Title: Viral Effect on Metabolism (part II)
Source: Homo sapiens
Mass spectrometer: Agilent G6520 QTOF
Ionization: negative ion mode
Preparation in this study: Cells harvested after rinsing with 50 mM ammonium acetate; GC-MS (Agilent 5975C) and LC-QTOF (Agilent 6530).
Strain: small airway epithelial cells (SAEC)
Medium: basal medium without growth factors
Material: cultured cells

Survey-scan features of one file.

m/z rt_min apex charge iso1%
477.324 26.92 2.4e3 - -
287.222 26.92 2.2e3 - -
497.287 26.92 2.1e3 - -
621.355 26.92 1.8e3 - -
663.350 26.92 1.7e3 - -
601.352 26.92 1.4e3 1 59
636.361 26.92 1.4e3 - -
488.964 26.92 1.4e3 - -
1119.912 26.92 1.2e3 3 127
307.157 26.92 1.2e3 - -
625.395 26.94 2.8e3 - -
624.406 26.94 2.5e3 - -
199.171 26.94 1.7e3 - -
491.297 26.94 1.7e3 - -
494.968 26.95 2.7e3 - -
255.025 26.95 1.6e3 - -
611.341 26.95 1.3e3 - -
442.277 26.95 1.3e3 - -
555.211 26.95 1.2e3 - -
471.272 26.95 1.2e3 - -
503.299 26.95 1.2e3 - -
443.287 26.95 1.1e3 - -
430.974 26.97 2.9e3 - -
544.965 26.97 2.9e3 - -
480.969 26.97 2.5e3 - -
457.289 26.97 1.7e3 - -
593.342 26.97 1.5e3 - -
699.428 26.97 1.4e3 - -
315.239 26.97 1.3e3 - -
272.033 26.97 1.2e3 - -
533.264 26.97 1.1e3 - -
594.961 26.99 3.4e3 - -
419.278 26.99 2.5e3 - -
420.258 26.99 1.9e3 1 45
530.967 26.99 1.8e3 - -
278.155 26.99 1.8e3 - -
566.315 26.99 1.8e3 - -
537.328 26.99 1.6e3 - -
564.345 26.99 1.6e3 - -
279.232 26.99 1.3e3 - -
